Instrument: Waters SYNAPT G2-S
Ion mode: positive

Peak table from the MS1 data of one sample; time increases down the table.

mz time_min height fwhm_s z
329.9344 1.04 6.8e2 16 -
195.9304 1.04 6.0e2 28 -
220.1125 1.04 5.9e2 33 -
375.0518 1.04 5.1e2 15 -
215.9715 1.04 5.0e2 28 -
382.0185 1.04 4.9e2 16 -
245.0602 1.04 4.6e2 15 -
175.9207 1.04 3.8e2 28 -
177.9578 1.04 3.0e2 40 -
298.5698 1.10 2.0e3 15 -
147.0446 1.10 1.9e3 15 -
269.5670 1.10 1.6e3 12 -
145.9668 1.10 1.6e3 28 -
326.0567 1.10 1.5e3 15 2
409.0842 1.10 1.2e3 20 -
101.9768 1.10 1.2e3 25 -
199.9612 1.10 1.1e3 25 -
242.0997 1.10 1.1e3 28 -
538.1237 1.10 9.7e2 15 -
179.9482 1.10 9.6e2 25 -
194.9379 1.10 9.1e2 23 -
231.0441 1.10 8.0e2 32 -
323.9239 1.10 7.3e2 20 -
328.9578 1.10 5.0e2 16 -
666.0696 1.10 4.5e2 23 -
239.9384 1.10 4.3e2 20 -
177.0333 1.10 4.0e2 16 -
155.9748 1.10 3.8e2 28 -
213.8891 1.10 3.8e2 32 -
156.9599 1.10 3.6e2 40 -
173.5230 1.10 3.2e2 15 -
162.0222 1.10 2.9e2 23 -
127.9774 1.10 1.5e2 36 -
123.0555 1.18 8.3e2 23 -
227.9360 1.18 6.0e2 28 -
251.9383 1.18 5.8e2 20 -
361.0026 1.18 5.1e2 36 -
118.9214 1.18 3.6e2 44 -
101.9650 1.18 3.4e2 41 -
187.9796 1.18 3.0e2 28 -
381.0756 1.18 2.9e2 32 -
134.9422 1.18 2.7e2 44 -
277.9177 1.18 2.5e2 16 -
152.9040 1.18 2.1e2 28 -
149.0250 1.24 4.1e2 45 -
183.9235 1.24 3.6e2 48 -
197.9002 1.24 2.9e2 48 -
271.9080 1.24 2.6e2 41 -
275.0076 1.32 1.1e3 12 -
184.9801 1.32 8.6e2 20 -
176.0665 1.32 6.6e2 16 -
138.9709 1.32 6.4e2 23 -
209.9392 1.32 5.8e2 97 -
169.9064 1.32 5.6e2 43 -
127.9561 1.32 4.8e2 28 -
210.9337 1.32 4.3e2 53 -
205.9328 1.32 3.8e2 20 -
213.9573 1.32 3.1e2 20 -
211.9148 1.32 2.3e2 40 -
149.0192 1.38 1.9e3 16 -
175.9769 1.38 1.8e3 16 -
157.9668 1.38 1.4e3 20 -
131.9508 1.38 1.2e3 32 -
306.0030 1.38 8.8e2 16 -
124.9918 1.38 8.7e2 16 -
143.0022 1.38 8.3e2 15 -
113.9771 1.38 8.0e2 16 -
253.9532 1.38 7.6e2 23 -
203.9721 1.38 6.5e2 12 -
414.2702 1.38 6.2e2 32 -
211.9427 1.38 5.9e2 32 -
189.0071 1.38 4.6e2 16 -
143.9510 1.38 4.1e2 25 -
246.9597 1.38 3.6e2 23 -
127.0372 1.38 3.5e2 12 -
155.9724 1.38 3.3e2 28 -
185.9626 1.38 2.9e2 28 -
100.9330 1.38 2.6e2 31 -
117.9353 1.46 1.3e3 28 -
368.0932 1.46 6.6e2 36 -
223.9050 1.46 3.8e2 36 -
152.9235 1.46 2.7e2 36 -
145.1046 1.46 2.2e2 23 -
131.9622 1.46 2.1e2 31 -
174.9402 1.46 1.9e2 28 -
185.1147 1.46 1.5e2 33 -
156.9659 1.46 1.5e2 40 -
153.0662 1.51 1.6e3 16 -
152.0567 1.51 1.4e3 20 -
193.9176 1.51 6.0e2 28 -
237.9361 1.51 5.2e2 48 -
279.8648 1.51 5.1e2 28 -
247.8842 1.51 4.9e2 44 -
138.9647 1.51 3.8e2 40 -
149.9276 1.51 3.5e2 23 -
166.9591 1.51 3.5e2 44 -
116.9513 1.51 2.4e2 36 -
165.9224 1.51 1.8e2 33 -
181.9333 1.57 1.5e3 65 -
213.9232 1.57 4.8e2 41 -
266.9155 1.57 4.6e2 31 -
124.9565 1.57 4.2e2 65 -
219.9323 1.57 4.1e2 36 -
250.9535 1.57 3.2e2 48 -
201.8878 1.57 3.1e2 23 -
161.0971 1.57 2.9e2 36 -
231.8906 1.57 2.0e2 36 -
180.8949 1.57 1.7e2 31 -
170.9786 1.57 1.6e2 28 -
250.9004 1.65 1.8e3 36 1
192.9489 1.65 1.6e3 65 -
309.9374 1.65 9.8e2 57 -
227.8835 1.65 7.1e2 77 -
179.9176 1.65 7.0e2 73 -
223.9080 1.65 5.0e2 53 -
133.0649 1.65 3.1e2 25 -
234.8642 1.65 2.9e2 23 -
108.9620 1.65 2.7e2 28 -
140.9923 1.65 2.5e2 28 -
172.8627 1.65 2.3e2 41 -
209.9281 1.71 1.7e3 44 -
222.9601 1.71 6.4e2 25 -
255.8784 1.71 4.6e2 36 -
218.8678 1.71 4.5e2 44 -
101.9403 1.71 4.2e2 56 -
135.9930 1.71 4.0e2 16 -
185.8846 1.71 3.3e2 40 -
168.9240 1.71 2.9e2 40 -
262.8587 1.71 2.4e2 23 -
194.1178 1.79 1.2e3 262 -
149.9070 1.79 6.8e2 117 -
159.9572 1.79 4.5e2 53 -
307.8599 1.79 3.6e2 36 -
173.9303 1.79 3.5e2 49 -
174.1284 1.79 3.3e2 16 -
210.9284 1.79 3.1e2 28 -
185.9270 1.79 2.9e2 51 -
178.1229 1.84 3.8e2 13 -
201.0741 1.92 9.3e2 20 -
138.9908 1.92 3.5e2 60 -
157.0838 1.98 2.2e3 28 -
190.0465 1.98 1.8e3 17 -
191.9329 1.98 6.4e2 48 -
203.0555 1.98 4.8e2 25 -
142.9665 2.04 7.3e2 85 -
213.1100 2.12 1.5e3 29 -
258.0182 2.18 1.5e3 40 -
215.0891 2.18 4.2e2 20 -
103.9564 2.18 3.3e2 69 -
114.0921 2.26 1.2e3 12 -
677.0039 2.26 6.6e2 20 -
211.0933 2.40 1.5e3 20 -
221.1387 2.46 1.5e3 33 -
171.0995 2.46 1.0e3 15 -
754.1172 2.60 8.6e2 28 -
171.1497 2.60 7.5e2 73 -
102.9549 2.60 4.4e2 109 -
267.1221 2.66 3.8e2 25 -
574.2216 2.73 1.7e3 28 2
582.2037 2.73 9.4e2 32 2
782.2854 2.79 1.5e3 37 -
271.1158 2.79 8.5e2 33 -
589.6873 2.79 8.1e2 28 2
213.8899 2.79 4.8e2 28 -
625.1919 2.79 3.5e2 20 -
174.1284 2.79 3.1e2 80 -
585.2118 2.87 1.0e3 28 2
286.9222 2.87 9.9e2 73 -
622.1818 2.87 6.9e2 28 2
525.2910 2.87 4.8e2 25 -
591.1881 2.87 4.4e2 15 -
291.8625 2.87 4.3e2 41 -
718.3277 2.87 3.0e2 33 -
127.9797 2.87 2.3e2 93 -
185.8864 2.93 3.3e2 25 -
303.1784 2.99 7.8e2 15 -
251.1268 2.99 6.9e2 16 -
138.9896 2.99 5.8e2 65 -
365.1053 2.99 5.7e2 168 -
381.0773 2.99 4.2e2 41 -
173.9311 2.99 3.8e2 73 -
192.9219 2.99 3.0e2 36 -
301.0744 3.07 6.0e2 61 -
288.9213 3.07 3.3e2 28 -
288.8631 3.07 3.3e2 43 -
317.1555 3.07 2.3e2 20 -
172.9774 3.13 8.4e2 168 -
307.8605 3.13 4.5e2 104 -
251.9012 3.13 4.4e2 45 -
647.8365 3.13 3.1e2 32 -
205.0832 3.13 3.0e2 28 -
161.0965 3.13 2.6e2 52 -
285.8810 3.13 2.4e2 77 -
730.7040 3.20 3.9e2 16 -
266.9157 3.20 3.8e2 48 -
831.2451 3.20 2.5e2 101 -
144.9829 3.20 2.4e2 33 -
270.9053 3.26 6.6e2 51 -
822.7588 3.26 5.4e2 40 2
220.1125 3.26 4.8e2 152 -
166.0879 3.26 4.5e2 20 -
641.0022 3.26 2.7e2 23 -
798.2480 3.26 2.6e2 32 -
839.2305 3.26 2.4e2 33 -
273.8569 3.26 2.3e2 60 -
105.9633 3.26 2.1e2 44 -
138.9640 3.34 5.6e2 96 -
182.9618 3.34 1.8e2 20 -
271.1515 3.40 1.1e3 12 -
201.8878 3.40 4.1e2 45 -
179.9906 3.40 3.7e2 116 -
125.9733 3.40 2.3e2 48 -
195.9317 3.46 2.7e2 56 -
149.9274 3.46 2.4e2 53 -
116.9636 3.46 1.5e2 40 -
101.9594 3.46 1.5e2 15 -
728.6946 3.54 5.5e2 16 -
197.9189 3.54 5.0e2 32 -
191.9321 3.54 5.0e2 28 -
143.9813 3.54 3.7e2 160 -
149.9533 3.54 3.0e2 48 -
207.9868 3.54 2.6e2 40 -
297.8371 3.54 1.9e2 28 -
142.9854 3.54 1.8e2 25 -
292.8580 3.54 1.6e2 32 -
156.8905 3.59 1.2e3 120 -
391.2297 3.59 8.2e2 16 -
243.1218 3.59 7.1e2 32 -
156.0424 3.59 4.6e2 73 -
237.9357 3.59 3.7e2 65 -
182.0567 3.59 3.6e2 48 -
834.2497 3.59 2.8e2 81 -
838.7159 3.59 2.7e2 43 -
824.2577 3.59 2.6e2 35 -
202.8969 3.59 2.1e2 40 -
136.0623 3.59 2.0e2 35 -
234.9428 3.59 1.8e2 28 -
223.9077 3.67 6.9e2 169 -
220.9347 3.67 3.6e2 35 -
217.8611 3.67 3.3e2 44 -
275.8877 3.67 2.7e2 44 -
144.9928 3.67 2.4e2 51 -
253.9269 3.67 2.1e2 25 -
197.9161 3.73 8.0e2 97 -
131.9511 3.73 7.0e2 88 -
642.3446 3.73 5.1e2 20 -
196.8870 3.73 3.9e2 177 -
838.2264 3.73 3.8e2 36 -
171.0994 3.73 3.1e2 48 -
251.9061 3.73 2.9e2 53 -
105.9554 3.73 2.2e2 56 -
145.9662 3.73 1.9e2 23 -
104.9552 3.73 1.8e2 23 -
790.2645 3.73 1.4e2 31 -
270.9077 3.81 7.0e2 53 -
214.9181 3.81 5.5e2 117 -
287.9189 3.81 4.5e2 53 -
242.8908 3.81 3.7e2 93 -
119.0896 3.81 3.6e2 71 -
248.9045 3.81 2.5e2 31 -
251.8968 3.81 1.8e2 44 -
141.9590 3.87 1.4e3 250 -
223.9048 3.87 4.9e2 25 -
101.9650 3.87 4.7e2 33 -
775.7291 3.87 4.4e2 23 -
210.9307 3.87 3.9e2 43 -
357.8426 3.87 3.5e2 36 -
219.8979 3.87 3.4e2 56 -
206.9479 3.87 3.0e2 44 -
402.8075 3.87 2.8e2 53 -
212.8826 3.87 2.5e2 28 -
133.9759 3.87 1.9e2 36 -
130.9670 3.92 2.1e3 310 -
114.9717 3.92 1.2e3 237 -
209.9408 3.92 6.6e2 84 -
266.9147 3.92 5.8e2 133 -
140.9935 3.92 4.6e2 108 -
137.9643 3.92 4.6e2 25 -
252.8979 3.92 2.9e2 48 -
177.9559 3.92 1.9e2 36 -
240.8860 3.92 1.7e2 28 -
115.9806 3.92 1.4e2 28 -
512.5743 4.00 9.5e2 15 3
771.7982 4.00 6.1e2 56 -
192.9297 4.00 4.0e2 89 -
435.2530 4.00 3.4e2 31 -
166.9591 4.00 3.2e2 112 -
210.9347 4.00 2.3e2 68 -
718.3225 4.00 2.2e2 31 -
178.1230 4.00 2.2e2 64 -
291.8578 4.06 5.7e2 31 -
241.8839 4.06 5.1e2 44 -
797.7430 4.06 4.6e2 43 -
193.9311 4.06 4.4e2 53 -
144.9831 4.06 4.4e2 43 -
108.9620 4.06 3.4e2 96 -
288.8647 4.06 3.1e2 40 -
234.8635 4.06 2.6e2 61 -
221.1627 4.06 2.6e2 21 -
191.9406 4.14 2.2e3 302 -
142.9668 4.14 9.2e2 152 -
740.8635 4.14 7.4e2 25 -
179.9175 4.14 7.4e2 157 -
138.9903 4.14 6.1e2 68 -
143.9598 4.14 4.3e2 81 -
165.9909 4.14 2.1e2 68 -
124.9760 4.14 1.9e2 36 -
226.9522 4.14 1.7e2 79 -
241.0681 4.20 1.4e3 23 -
220.1092 4.20 4.0e2 40 -
192.9219 4.20 3.7e2 105 -
100.5107 4.20 3.2e2 157 -
839.2264 4.20 2.5e2 76 -
225.9130 4.20 2.3e2 25 -
551.1811 4.28 2.2e3 12 -
236.9386 4.28 2.1e3 205 -
125.9868 4.28 9.0e2 194 -
192.9380 4.28 2.9e2 68 -
207.9845 4.28 2.8e2 28 -
152.9221 4.28 2.1e2 43 -
235.1694 4.28 2.0e2 53 -
270.8888 4.33 7.4e2 25 -
157.0861 4.39 1.2e3 32 -
301.0758 4.39 5.8e2 36 -
830.2269 4.39 3.6e2 40 2
289.0572 4.39 3.3e2 20 -
361.2169 4.39 2.6e2 25 -
793.2698 4.39 2.1e2 33 -
257.1354 4.47 1.2e3 20 -
171.0984 4.47 5.9e2 25 -
475.1481 4.47 5.2e2 23 -
834.2552 4.47 2.3e2 33 -
771.7959 4.53 8.1e2 41 -
124.9671 4.53 3.8e2 40 -
125.9640 4.53 1.9e2 33 -
103.9563 4.61 4.9e2 193 -
213.8900 4.61 4.0e2 140 -
783.7839 4.61 2.4e2 21 -
149.9274 4.61 2.4e2 48 -
168.9259 4.61 1.9e2 28 -
217.8601 4.67 3.6e2 69 -
479.2812 4.67 3.3e2 20 -
217.8845 4.67 3.0e2 59 -
811.2666 4.67 2.3e2 48 -
127.9788 4.67 2.3e2 64 -
270.9077 4.74 7.3e2 31 -
782.7944 4.74 4.8e2 68 -
838.2362 4.74 3.9e2 61 2
357.8417 4.74 3.8e2 69 -
108.9620 4.74 3.3e2 69 -
218.8657 4.74 2.3e2 64 -
252.8963 4.74 2.0e2 20 -
124.9563 4.80 6.7e2 25 -
258.8867 4.80 3.3e2 40 -
168.9179 4.80 3.1e2 96 -
234.8614 4.80 2.5e2 59 -
288.9253 4.80 1.9e2 36 -
177.1281 4.86 4.8e2 25 -
262.8577 4.86 3.4e2 53 -
230.8894 4.86 2.8e2 31 -
222.9567 4.86 2.1e2 33 -
247.8811 4.86 2.1e2 28 -
117.9601 4.94 1.2e3 242 -
213.9227 4.94 5.8e2 181 -
188.9385 4.94 5.3e2 53 -
237.9350 4.94 5.2e2 31 -
187.1266 4.94 5.0e2 33 -
251.9012 4.94 4.2e2 64 -
385.8399 4.94 2.5e2 61 -
105.9630 4.94 2.1e2 76 -
178.9094 4.94 1.7e2 28 -
112.9565 5.00 2.2e3 302 -
177.9488 5.00 4.6e2 190 -
101.9403 5.00 4.6e2 197 -
177.9023 5.00 4.0e2 144 -
173.9316 5.00 3.7e2 36 -
292.8567 5.00 3.5e2 28 -
185.9269 5.00 3.0e2 101 -
192.9209 5.00 2.6e2 40 -
139.9634 5.00 2.4e2 43 -
220.9324 5.00 2.3e2 53 -
207.9863 5.00 2.0e2 40 -
138.9723 5.00 1.7e2 40 -
126.9720 5.07 1.7e3 237 -
197.9104 5.07 4.6e2 40 -
126.9606 5.07 2.9e2 72 -
275.8877 5.07 2.7e2 36 -
255.8830 5.07 2.6e2 36 -
149.9547 5.07 2.4e2 40 -
193.9496 5.07 2.2e2 28 -
269.9132 5.13 1.2e3 40 -
782.2895 5.13 7.1e2 51 -
102.0135 5.13 6.3e2 230 -
161.0963 5.13 4.6e2 25 -
138.9638 5.13 4.4e2 59 -
102.9553 5.13 4.0e2 76 -
133.0652 5.13 3.5e2 145 -
210.9399 5.13 3.0e2 41 -
790.7721 5.13 1.8e2 41 -
145.1053 5.13 1.6e2 36 -
